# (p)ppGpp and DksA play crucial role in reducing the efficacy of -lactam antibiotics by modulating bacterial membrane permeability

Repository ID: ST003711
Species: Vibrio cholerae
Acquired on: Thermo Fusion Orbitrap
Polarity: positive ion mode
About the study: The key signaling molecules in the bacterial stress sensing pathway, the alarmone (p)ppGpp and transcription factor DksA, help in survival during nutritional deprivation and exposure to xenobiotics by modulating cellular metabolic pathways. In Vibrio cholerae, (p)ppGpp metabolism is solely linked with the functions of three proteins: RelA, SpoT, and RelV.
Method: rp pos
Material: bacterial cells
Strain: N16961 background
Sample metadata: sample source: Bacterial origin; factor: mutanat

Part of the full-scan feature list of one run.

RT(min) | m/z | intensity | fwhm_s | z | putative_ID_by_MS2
0.43 | 165.091 | 4.5e4 | 18 | - |
0.52 | 132.150 | 2.0e5 | 7 | - | C6H18N3+
0.52 | 285.191 | 1.1e5 | 7 | - |
0.52 | 301.169 | 8.6e4 | 7 | - |
0.52 | 145.035 | 4.0e4 | 5 | - |
0.55 | 72.081 | 6.8e5 | 7 | - |
0.55 | 119.019 | 6.6e5 | 7 | 1 |
0.55 | 89.108 | 5.8e5 | 7 | - | C4H12N2 [M+H]+
0.55 | 84.960 | 5.7e5 | 7 | - |
0.55 | 105.003 | 5.7e5 | 7 | 1 |
0.55 | 102.970 | 4.9e5 | 7 | - |
0.55 | 86.993 | 3.4e5 | 5 | - |
0.55 | 101.009 | 2.5e5 | 5 | - |
0.55 | 148.976 | 2.5e5 | 5 | - |
0.55 | 116.986 | 2.4e5 | 5 | - |
0.55 | 132.998 | 2.1e5 | 5 | - |
0.55 | 133.035 | 1.8e5 | 5 | - |
0.55 | 147.014 | 1.3e5 | 5 | - |
0.55 | 130.965 | 1.2e5 | 5 | - |
0.55 | 134.997 | 9.2e4 | 5 | - |
0.55 | 103.123 | 7.9e4 | 5 | - |
0.55 | 137.030 | 5.4e4 | 5 | - |
0.55 | 162.991 | 4.8e4 | 5 | - |
0.55 | 123.014 | 4.7e4 | 5 | - |
0.55 | 125.986 | 4.4e4 | 5 | - |
0.57 | 147.113 | 9.4e4 | 9 | - |
0.57 | 117.139 | 7.8e4 | 7 | - |
0.60 | 239.198 | 1.2e6 | 9 | 1 |
0.60 | 297.240 | 3.5e5 | 9 | 1 |
0.60 | 467.102 | 2.8e5 | 9 | 1 |
0.60 | 283.224 | 1.9e5 | 9 | 1 |
0.60 | 393.083 | 1.4e5 | 7 | - |
0.60 | 155.068 | 1.2e5 | 9 | - |
0.60 | 136.073 | 1.1e5 | 9 | - |
0.60 | 309.204 | 9.2e4 | 9 | - |
0.60 | 161.094 | 7.9e4 | 9 | - |
0.60 | 255.157 | 6.6e4 | 9 | - |
0.60 | 141.089 | 5.9e4 | 12 | - |
0.60 | 175.109 | 4.0e4 | 5 | - |
0.63 | 216.923 | 2.0e6 | 5 | - |
0.63 | 255.172 | 4.5e4 | 5 | - |
0.63 | 313.214 | 4.3e4 | 5 | - |
0.66 | 80.948 | 1.4e6 | 5 | - |
0.66 | 142.948 | 1.1e5 | 7 | - |
0.66 | 175.119 | 9.8e4 | 5 | - |
0.69 | 216.063 | 9.6e4 | 7 | - |
0.69 | 283.019 | 7.3e4 | 7 | - |
0.69 | 90.055 | 6.5e4 | 5 | - |
0.69 | 253.008 | 5.7e4 | 7 | - |
0.72 | 148.061 | 4.8e6 | 5 | 1 | C5H9NO4 [M+H]+
0.72 | 130.050 | 5.5e5 | 5 | - |
0.72 | 98.984 | 2.4e5 | 9 | - |
0.72 | 247.058 | 1.1e5 | 5 | - |
0.72 | 102.055 | 1.1e5 | 5 | - | C4H8NO2+
0.72 | 84.045 | 8.8e4 | 5 | - |
0.72 | 147.076 | 6.4e4 | 7 | - |
0.72 | 449.116 | 5.5e4 | 7 | - |
0.72 | 315.059 | 5.4e4 | 7 | - |
0.72 | 269.040 | 4.5e4 | 7 | - |
0.75 | 173.042 | 6.3e4 | 5 | - |
0.75 | 261.058 | 4.5e4 | 7 | - |
0.78 | 391.182 | 3.5e5 | 5 | - |
0.78 | 235.093 | 3.2e5 | 7 | - |
0.78 | 117.102 | 2.3e5 | 5 | - |
0.78 | 608.089 | 1.7e5 | 11 | 1 |
0.78 | 217.082 | 1.6e5 | 5 | - | C8H13N2O5+
0.78 | 196.095 | 1.3e5 | 5 | - |
0.78 | 100.076 | 8.5e4 | 7 | - |
0.78 | 257.074 | 8.4e4 | 5 | - |
0.78 | 244.079 | 8.2e4 | 7 | - |
0.78 | 490.177 | 7.8e4 | 5 | - |
0.78 | 204.087 | 7.0e4 | 9 | - |
0.78 | 630.071 | 5.5e4 | 12 | 1 |
0.78 | 226.155 | 3.9e4 | 7 | - |
0.78 | 115.037 | 3.9e4 | 5 | - |
0.81 | 116.071 | 5.9e5 | 7 | - |
0.81 | 344.266 | 3.6e5 | 7 | 1 | C16H34N5O3+
0.81 | 427.095 | 3.3e5 | 5 | - |
0.81 | 325.113 | 1.4e5 | 5 | - |
0.81 | 707.222 | 1.1e5 | 5 | - |
0.81 | 829.282 | 1.0e5 | 5 | - |
0.81 | 377.130 | 9.2e4 | 5 | - |
0.81 | 667.229 | 8.2e4 | 7 | - |
0.81 | 315.588 | 6.5e4 | 5 | - |
0.81 | 268.085 | 5.7e4 | 7 | - |
0.81 | 649.219 | 5.5e4 | 7 | - |
0.81 | 620.100 | 5.3e4 | 7 | - |
0.81 | 469.071 | 5.0e4 | 7 | - |
0.81 | 487.166 | 4.9e4 | 5 | - |
0.81 | 261.037 | 3.9e4 | 7 | - |
0.84 | 131.118 | 1.3e6 | 7 | - | C6H15N2O+
0.84 | 365.106 | 1.0e6 | 7 | 1 |
0.84 | 324.059 | 5.1e5 | 7 | - |
0.84 | 560.079 | 4.2e5 | 7 | 1 | C15H24N5O14P2+
0.84 | 360.150 | 1.5e5 | 7 | - |
0.84 | 247.129 | 9.6e4 | 11 | - |
0.84 | 249.108 | 9.5e4 | 5 | - |
0.84 | 381.079 | 7.4e4 | 9 | 1 |
0.84 | 306.130 | 5.9e4 | 7 | - |
0.84 | 527.158 | 5.6e4 | 7 | - |
0.84 | 347.025 | 4.5e4 | 16 | - |
0.84 | 428.037 | 4.5e4 | 11 | - |
0.84 | 689.211 | 4.3e4 | 7 | 1 |
0.84 | 582.061 | 3.9e4 | 11 | 1 |
0.87 | 277.103 | 4.5e4 | 23 | - | C10H17N2O7+
0.90 | 178.993 | 5.1e4 | 11 | - |
0.93 | 157.011 | 3.3e5 | 11 | 1 |
0.93 | 218.981 | 4.2e4 | 11 | - |
1.05 | 79.021 | 2.3e6 | 9 | 1 |
1.05 | 101.003 | 3.8e5 | 11 | 1 |
1.05 | 231.613 | 1.9e5 | 7 | 2 |
1.05 | 157.035 | 1.7e5 | 7 | 1 | C4H13O2S2+
1.05 | 462.220 | 1.6e5 | 7 | 1 |
1.05 | 179.017 | 5.0e4 | 9 | - |
1.08 | 247.129 | 7.7e4 | 9 | - |
1.08 | 484.117 | 7.1e4 | 9 | 1 |
1.08 | 242.562 | 5.3e4 | 9 | - |
1.11 | 118.086 | 8.4e5 | 9 | 1 | C5H12NO2+
1.11 | 72.081 | 1.9e5 | 9 | - |
1.14 | 244.093 | 1.5e5 | 14 | 1 |
1.14 | 136.062 | 1.4e5 | 7 | - | C5H6N5+
1.14 | 148.097 | 6.0e4 | 9 | - | C6H14NO3+
1.17 | 348.071 | 9.7e5 | 14 | 1 |
1.17 | 152.057 | 7.8e5 | 7 | 1 |
1.17 | 174.039 | 2.2e5 | 9 | - |
1.17 | 349.054 | 1.4e5 | 11 | 1 |
1.17 | 325.088 | 1.0e5 | 7 | - |
1.17 | 395.142 | 9.7e4 | 5 | - |
1.17 | 370.052 | 4.8e4 | 16 | 1 |
1.20 | 113.035 | 4.4e5 | 9 | 1 |
1.20 | 245.063 | 3.9e5 | 11 | 1 |
1.20 | 364.065 | 2.4e5 | 9 | 1 |
1.20 | 396.113 | 1.6e5 | 7 | - |
1.20 | 249.108 | 1.0e5 | 7 | - |
1.20 | 467.137 | 7.4e4 | 7 | - |
1.20 | 205.071 | 5.1e4 | 11 | - | C8H13O6+
1.20 | 231.098 | 5.1e4 | 11 | - |
1.20 | 240.108 | 4.6e4 | 7 | - |
1.22 | 261.037 | 5.0e4 | 9 | - |
1.25 | 308.091 | 7.4e5 | 16 | 1 |
1.25 | 139.050 | 9.4e4 | 16 | 1 | C6H7N2O2+
1.28 | 330.073 | 5.6e4 | 14 | 1 |
1.34 | 150.058 | 4.2e5 | 11 | 1 | Methionine, C5H11NO2S [M+H]+
1.34 | 133.032 | 6.0e4 | 11 | - | C5H9O2S+
1.37 | 124.039 | 3.5e6 | 11 | 1 |
1.58 | 245.063 | 1.7e5 | 11 | 1 |
1.58 | 215.016 | 6.0e4 | 11 | - |
1.64 | 216.171 | 1.6e5 | 21 | 1 | C10H22N3O2+
1.70 | 159.028 | 2.6e5 | 14 | 1 |
1.73 | 137.046 | 1.4e6 | 12 | 1 |
1.73 | 295.066 | 4.0e5 | 12 | 1 |
1.73 | 273.084 | 2.2e5 | 11 | 1 | C10H9N8O2+
1.82 | 130.050 | 5.1e4 | 14 | - |
1.87 | 245.113 | 5.0e4 | 19 | - |
1.93 | 137.133 | 4.8e5 | 193 | - |
2.02 | 248.032 | 1.2e5 | 9 | 1 | Pyridoxal 5'-phosphate, C8H10NO6P [M+H]+
2.08 | 371.102 | 1.0e6 | 193 | - |
2.08 | 81.070 | 1.4e5 | 514 | - |
2.11 | 221.154 | 4.8e5 | 218 | - | C14H21O2+
2.11 | 153.128 | 4.0e5 | 193 | - |
2.11 | 202.180 | 1.1e5 | 18 | - | 4-Hydroxy-1-(2-hydroxyethyl)-2,2,6,6-tetramethylpiperidine, C11H23NO2 [M+H]+
2.17 | 372.100 | 2.1e5 | 193 | - |
2.17 | 373.098 | 1.6e5 | 193 | 1 |
2.17 | 101.023 | 1.1e5 | 9 | - | C4H5O3+
2.17 | 275.007 | 8.9e4 | 9 | - |
2.17 | 141.016 | 6.3e4 | 7 | - |
2.17 | 393.034 | 5.0e4 | 9 | - |
2.17 | 202.986 | 4.2e4 | 12 | - |
2.20 | 223.064 | 1.8e5 | 193 | - |
2.20 | 206.048 | 8.1e4 | 12 | 1 | C7H12NO4S+
2.29 | 445.120 | 8.1e5 | 443 | 1 |
2.43 | 245.077 | 2.9e5 | 14 | 1 |
2.43 | 329.029 | 5.5e4 | 14 | 1 |
2.43 | 165.091 | 4.2e4 | 18 | - |
2.46 | 267.059 | 3.7e5 | 14 | 1 |
2.46 | 113.035 | 2.9e5 | 14 | 1 |
2.46 | 489.147 | 4.8e4 | 14 | 1 |
2.49 | 182.081 | 5.9e5 | 11 | 1 | Tyrosine, C9H11NO3 [M+H]+
2.49 | 511.128 | 6.7e4 | 12 | 1 |
2.49 | 165.055 | 5.5e4 | 11 | 1 |
2.55 | 86.097 | 1.7e5 | 9 | 1 |
2.58 | 132.102 | 7.3e5 | 11 | 1 | C6H14NO2+
2.58 | 165.091 | 4.3e4 | 25 | - |
2.64 | 102.970 | 7.8e4 | 172 | - |
2.73 | 99.081 | 6.3e4 | 87 | 1 | C6H11O+
2.82 | 132.102 | 1.6e6 | 11 | 1 |
2.82 | 86.097 | 2.9e5 | 11 | 1 |
2.88 | 176.038 | 1.4e5 | 12 | 1 | C6H10NO3S+
2.97 | 259.092 | 4.4e4 | 16 | 1 |
3.05 | 165.091 | 4.1e4 | 9 | 1 |
3.08 | 307.083 | 4.7e5 | 28 | 2 |
3.08 | 613.159 | 1.3e5 | 27 | 1 |
3.20 | 234.243 | 4.2e4 | 152 | - | C13H32NO2+
3.32 | 109.101 | 4.9e4 | 277 | - |
3.32 | 462.147 | 4.0e4 | 438 | - |
3.35 | 99.081 | 6.2e4 | 161 | - | C6H11O+
3.38 | 240.202 | 5.3e4 | 85 | - |
3.41 | 165.091 | 4.3e4 | 21 | - |
3.50 | 152.057 | 2.6e5 | 9 | 1 | C5H6N5O+
3.50 | 284.099 | 2.4e5 | 9 | 1 | Guanosine, C10H13N5O5 [M+H]+
